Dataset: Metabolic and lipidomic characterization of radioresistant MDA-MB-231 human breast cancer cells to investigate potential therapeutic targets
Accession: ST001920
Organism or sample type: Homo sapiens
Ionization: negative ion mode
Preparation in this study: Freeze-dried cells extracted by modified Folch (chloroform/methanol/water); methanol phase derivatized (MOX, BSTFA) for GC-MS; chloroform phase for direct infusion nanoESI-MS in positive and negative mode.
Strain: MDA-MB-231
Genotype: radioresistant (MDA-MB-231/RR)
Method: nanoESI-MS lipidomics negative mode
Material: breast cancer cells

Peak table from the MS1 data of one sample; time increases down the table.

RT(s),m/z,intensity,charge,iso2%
65,596.2,6.8e3,-,-
65,583.8,6.5e3,-,-
65,605.9,4.0e3,-,-
65,624.3,4.0e3,-,-
65,1038.7,3.4e3,-,-
65,569.2,3.1e3,-,-
65,762.2,2.8e3,-,-
65,750.7,4.4e3,-,-
65,550.3,4.3e3,-,-
65,773.4,3.6e3,-,-
65,556.5,3.4e3,-,-
65,749.2,3.3e3,1,-
65,637.0,3.2e3,-,-
65,808.5,6.5e3,-,-
65,593.6,6.2e3,-,-
65,718.6,6.2e3,-,-
65,632.1,5.5e3,-,-
65,861.6,4.9e3,-,-
65,589.8,4.5e3,-,-
65,640.0,4.1e3,-,-
65,1014.5,3.9e3,1,-
65,639.3,3.2e3,-,-
65,568.4,5.8e3,-,-
65,807.3,5.3e3,-,-
65,510.9,4.8e3,-,-
65,1064.9,3.6e3,1,-
65,764.5,3.2e3,-,-
65,1034.6,3.1e3,-,-
65,791.4,3.1e3,-,-
65,1056.6,2.8e3,1,-
65,616.3,6.3e3,-,-
65,534.6,5.8e3,-,-
65,580.2,5.0e3,-,-
65,550.1,4.3e3,-,-
65,805.5,4.0e3,-,-
65,1063.2,3.8e3,-,-
65,512.1,3.3e3,-,-
65,568.7,2.9e3,-,-
65,887.6,6.2e3,1,-
65,590.1,5.5e3,-,-
65,587.7,5.1e3,-,-
65,597.3,4.9e3,-,-
65,628.3,3.2e3,-,-
66,719.5,3.9e3,-,-
66,791.2,3.6e3,-,-
66,1030.6,3.2e3,-,-
66,1039.6,3.2e3,-,-
66,744.6,3.1e3,-,-
66,775.2,2.9e3,-,-
66,759.6,6.7e3,-,-
66,538.8,5.5e3,-,-
66,836.5,4.4e3,-,-
66,599.9,4.3e3,-,-
66,642.1,4.0e3,-,-
66,557.9,3.7e3,-,-
66,844.4,3.4e3,1,-
66,748.5,6.5e3,1,-
66,722.6,3.6e3,-,-
66,764.5,3.6e3,-,-
66,1012.7,3.1e3,-,-
66,776.5,3.1e3,-,-
66,638.3,2.9e3,-,-
66,1086.9,3.2e3,-,-
66,1014.6,3.1e3,-,-
66,1028.1,3.0e3,-,-
66,1044.5,2.8e3,-,-
66,1077.4,2.7e3,1,-
66,614.1,4.8e3,-,-
66,569.1,3.0e3,-,-
66,761.3,6.7e3,-,-
66,599.5,3.9e3,-,-
66,551.0,3.8e3,-,-
66,1040.5,3.6e3,-,-
66,550.4,3.5e3,-,-
66,556.5,3.5e3,-,-
66,773.7,3.2e3,-,-
66,610.9,5.9e3,-,-
66,783.9,4.3e3,-,-
66,617.2,3.7e3,-,-
66,1068.5,3.5e3,-,-
66,1068.7,3.4e3,-,-
67,749.6,3.3e3,-,-
67,792.3,2.9e3,-,-
67,533.3,2.8e3,-,-
67,510.7,2.8e3,-,-
67,580.3,4.6e3,-,-
67,774.6,3.7e3,-,-
67,553.2,3.1e3,-,-
67,638.1,2.9e3,-,-
67,817.4,2.8e3,-,-
67,1062.5,2.8e3,-,-
67,582.3,5.6e3,-,-
67,615.1,4.2e3,-,-
67,618.1,3.8e3,-,-
67,864.5,3.4e3,-,-
67,580.9,3.3e3,-,-
67,886.6,6.5e3,-,-
67,552.4,4.1e3,-,-
67,1066.9,4.0e3,-,-
67,1040.2,3.7e3,-,-
